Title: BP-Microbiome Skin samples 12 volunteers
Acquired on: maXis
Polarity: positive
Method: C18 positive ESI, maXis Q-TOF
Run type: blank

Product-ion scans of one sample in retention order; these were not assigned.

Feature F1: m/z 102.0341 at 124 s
(97.028 999), (79.018 833), (88.023 389), (97.109 264)

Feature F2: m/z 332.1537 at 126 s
(149.060 999), (167.068 972), (215.994 642), (211.010 598), (133.061 580), (151.091 571), (114.098 508), (105.034 500), (236.055 482), (315.145 482), (317.266 473), (257.112 446), (289.111 437), (116.073 410), (150.067 392), (272.116 392), (148.992 375), (255.064 285), (270.083 187)

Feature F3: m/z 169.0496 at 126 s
(169.053 999), (141.053 791), (123.080 546), (151.101 532), (136.052 518), (95.082 446), (133.093 431), (105.125 424), (109.042 402), (128.019 345), (107.081 323), (152.082 316), (109.025 295), (131.956 266), (98.103 259), (154.967 129)

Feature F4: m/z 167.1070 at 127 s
(167.109 999), (148.977 410), (84.959 360), (125.987 341), (121.965 329), (122.031 304), (109.065 273), (105.068 254), (141.052 248), (151.074 223), (143.123 180)

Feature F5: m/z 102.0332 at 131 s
(97.025 999), (85.029 887), (88.023 762)

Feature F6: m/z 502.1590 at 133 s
(502.159 999), (137.059 502), (153.052 233), (317.080 217), (204.093 210), (237.086 194), (183.058 187), (369.187 174), (273.110 171), (277.120 168), (281.135 168), (149.099 161), (154.092 154), (197.089 154), (226.069 151), (454.067 148), (242.086 145), (331.063 145), (257.055 141), (334.301 135), (205.106 131), (285.169 122), (285.122 115), (340.116 112), (139.144 108), (310.840 102), (137.160 95), (373.025 92)

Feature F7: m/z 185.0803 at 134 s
(185.078 999), (151.074 193), (123.045 184), (154.991 181), (124.046 178), (139.071 178), (142.878 175), (140.076 164), (139.022 158), (153.051 158), (151.036 152), (125.078 137), (125.036 128), (104.920 122), (160.968 122), (161.001 119), (154.060 113), (150.896 59), (150.927 51)

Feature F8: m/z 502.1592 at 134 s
(502.167 999), (137.058 929), (125.145 484), (285.116 458), (483.159 445), (285.171 407), (133.036 382), (203.048 382), (461.114 369), (139.183 363), (350.057 363), (303.129 337), (283.145 305), (246.123 299), (268.091 299), (318.712 293), (315.092 286), (411.121 286), (185.073 280), (275.128 280), (300.142 267), (140.064 248), (267.154 242), (163.073 235), (471.088 229), (423.073 216), (275.072 210), (224.065 204)

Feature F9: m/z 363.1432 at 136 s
(181.050 999), (167.072 829), (185.082 577), (345.129 335), (241.088 324), (153.060 293), (186.089 293), (195.026 278), (155.061 273), (233.050 263), (257.036 263), (171.111 258), (269.087 242), (85.027 237), (182.052 237), (261.029 237), (125.060 227), (285.062 227), (123.041 221), (168.074 216), (349.295 206), (196.035 201), (363.143 196), (199.058 190), (137.057 155), (181.180 155), (181.111 118), (301.062 103)

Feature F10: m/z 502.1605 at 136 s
(137.058 999), (502.163 700), (344.113 316), (138.070 299), (301.109 282), (440.146 282), (236.969 278), (122.035 274), (285.169 270), (455.118 244), (186.083 236), (235.098 236), (294.930 228), (177.051 223), (265.033 223), (403.877 223), (167.073 219), (467.814 215), (471.109 215), (486.126 215), (257.052 211), (310.924 206), (139.040 198), (213.085 198), (248.092 198), (201.055 190), (317.085 177), (447.748 177)

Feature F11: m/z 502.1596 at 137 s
(502.158 999), (137.063 602), (179.070 487), (171.061 409), (171.027 391), (393.076 385), (287.103 373), (316.105 355), (228.121 331), (281.135 331), (203.051 325), (316.798 319), (285.167 313), (303.118 301), (265.098 295), (417.104 295), (317.088 277), (183.096 271), (199.095 265), (255.111 265), (367.089 265), (485.083 259), (241.109 253), (273.113 247), (123.043 241), (241.140 235), (427.369 229), (278.037 223)

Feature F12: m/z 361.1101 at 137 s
(181.051 999), (317.326 358), (185.081 338), (333.131 323), (199.062 313), (137.055 283), (163.077 278), (167.067 278), (182.044 278), (344.101 273), (198.050 268), (195.031 263), (199.024 259), (309.177 244), (359.153 244), (105.033 239), (155.073 239), (209.102 239), (140.048 234), (154.060 224), (325.089 219), (245.117 199), (309.135 199), (168.076 189), (250.088 184), (338.150 184), (297.023 169), (287.120 154)

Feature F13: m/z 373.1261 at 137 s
(373.131 999), (207.057 410), (318.247 384), (371.203 384), (333.189 377), (357.099 344), (207.123 331), (162.006 324), (125.091 318), (304.990 291), (226.015 278), (371.119 265), (353.147 258), (313.055 238)

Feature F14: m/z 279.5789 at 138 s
(268.065 999), (105.068 554), (269.074 472), (270.057 466), (137.095 459), (259.070 446), (233.132 425), (141.891 419), (244.140 412), (166.998 405), (219.062 378), (225.143 378), (135.079 371), (183.093 371), (218.044 371), (211.064 364), (111.852 344), (202.051 338), (214.067 338), (219.102 338), (185.005 331), (203.106 331), (246.030 324), (167.070 317), (149.026 310), (158.999 270), (228.130 263), (160.054 230)

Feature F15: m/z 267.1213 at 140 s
(267.125 999), (229.998 503), (207.083 495), (123.081 487), (147.117 471), (251.038 455), (191.106 430), (251.164 406), (249.170 398), (100.117 390), (233.163 390), (121.071 382), (137.062 366), (173.093 317), (207.141 292), (135.119 268), (99.082 235), (179.115 154)

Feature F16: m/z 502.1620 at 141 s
(502.160 999), (495.959 151), (499.161 132), (327.175 120), (169.055 119), (215.060 119), (279.126 115), (305.004 110), (138.067 108), (185.073 108), (261.061 96), (500.218 95), (226.981 86), (115.115 85), (466.216 85), (500.173 85), (187.083 83), (220.065 83), (472.094 83), (243.120 81), (419.063 80), (305.136 78), (236.016 76), (281.140 76), (427.049 76), (317.083 75), (298.011 64), (207.049 61)

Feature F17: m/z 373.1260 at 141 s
(373.123 999), (226.832 392), (248.750 381), (224.020 342), (238.051 281), (239.132 237), (332.051 232), (199.064 221), (264.978 210), (265.143 204), (315.120 199), (340.142 171), (157.072 160), (287.261 72)

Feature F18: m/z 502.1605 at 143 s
(502.168 999), (221.046 380), (138.067 362), (87.056 304), (207.069 304), (271.097 304), (483.146 304), (285.109 292), (177.054 286), (343.660 286), (199.143 275), (500.162 263), (195.026 257), (239.129 257), (367.128 257), (413.111 257), (333.099 245), (335.072 245), (317.081 239), (337.113 239), (251.183 234), (306.321 234), (411.157 234), (283.150 228), (257.062 222), (427.148 222), (443.154 222), (181.130 210)

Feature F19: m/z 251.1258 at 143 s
(251.125 999), (141.092 114), (206.886 112), (86.096 106), (191.068 105), (241.113 93), (83.019 91), (233.172 85), (215.063 79), (234.120 79), (215.121 75), (232.038 72), (133.874 62), (126.118 50)

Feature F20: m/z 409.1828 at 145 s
(409.184 999), (247.069 223), (244.119 219), (278.167 199), (365.834 192), (378.992 189), (392.131 189), (176.103 186), (256.975 182), (348.040 155), (363.139 152), (261.022 149), (299.000 149), (163.040 145), (394.192 138), (334.181 132), (390.208 132), (234.044 125), (281.125 125), (232.110 122), (309.079 122), (337.145 118), (386.224 118), (393.198 115), (286.040 108), (235.131 95), (245.099 95), (279.082 57)

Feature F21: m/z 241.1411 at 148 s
(241.138 999), (205.124 349), (122.999 297), (99.117 279), (167.064 240), (153.092 236), (183.096 231), (207.132 218), (158.078 214), (123.078 196), (223.141 196), (225.188 188), (199.064 183), (182.148 161), (141.054 118)

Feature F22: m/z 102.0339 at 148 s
(90.526 999), (79.018 387), (88.022 322)

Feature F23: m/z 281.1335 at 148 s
(281.137 999), (227.128 719), (84.957 710), (254.064 631), (205.012 587), (179.174 517), (95.084 491), (114.090 473), (149.024 464), (203.926 464), (261.061 456), (127.073 421), (203.072 403), (265.142 403), (211.050 394), (219.064 394), (125.022 386), (221.083 324), (225.036 307), (262.180 307), (268.022 307), (263.146 237), (219.202 228), (168.095 88)

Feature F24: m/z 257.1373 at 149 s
(133.065 999), (214.006 628), (137.062 553), (101.056 462), (136.052 454), (95.090 424), (133.086 416), (125.096 401), (183.096 394), (199.097 394), (257.135 386), (211.212 371), (141.085 363), (167.088 363), (181.089 325), (236.957 325), (97.990 318), (239.156 318), (227.134 310), (179.123 303), (240.126 303), (240.104 295), (165.090 288), (134.072 280), (187.099 280), (192.003 257), (147.076 242), (223.101 235)

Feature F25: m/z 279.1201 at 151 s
(279.121 999), (243.124 559), (159.099 514), (95.086 382), (150.101 382), (244.122 382), (263.130 382), (169.078 371), (243.164 337), (123.043 308), (270.148 308), (257.084 303), (167.101 280), (187.096 268), (239.153 263), (261.132 257), (207.132 251), (244.166 251), (251.832 251), (202.860 228), (262.145 217), (235.122 194), (215.066 154), (217.111 126), (152.080 120), (187.864 97), (187.793 63), (265.114 51)

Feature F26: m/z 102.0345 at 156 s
(88.023 999), (97.028 459), (99.897 425), (100.109 169), (92.059 149)

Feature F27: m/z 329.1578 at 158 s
(149.060 999), (107.048 905), (182.081 666), (149.097 640), (299.099 640), (307.080 606), (233.112 529), (277.034 529), (233.078 512), (161.059 504), (275.131 504), (258.129 495), (220.104 478), (189.084 470), (309.209 470), (210.069 444), (277.121 444), (277.179 435), (161.097 427), (219.105 418), (269.094 418), (313.207 418), (293.117 410), (222.102 401), (173.056 393), (315.021 393), (108.054 384), (236.951 376)

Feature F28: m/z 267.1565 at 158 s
(267.155 999), (153.099 353), (248.091 313), (117.088 294), (220.116 255), (132.104 250), (207.092 245), (128.837 220), (209.105 211), (230.214 211), (259.048 191), (209.025 176), (249.146 166), (169.099 147), (234.092 147), (146.087 29)

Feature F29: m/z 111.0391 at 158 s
(98.511 999), (99.014 557), (99.529 450), (107.517 434), (97.029 418), (87.002 377), (108.633 262), (100.430 131)

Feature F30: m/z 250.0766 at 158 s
(217.144 999), (124.996 779), (215.123 715), (135.086 669), (98.981 596), (181.084 586), (195.095 586), (203.041 586), (91.055 578), (199.016 568), (157.038 541), (193.062 541), (230.016 532), (101.102 504), (143.099 504), (228.070 504), (237.018 504), (134.021 486), (177.049 449), (221.063 440), (87.041 431), (97.064 431), (155.051 422), (141.052 412), (209.076 412), (222.061 412), (142.995 394), (234.096 385)
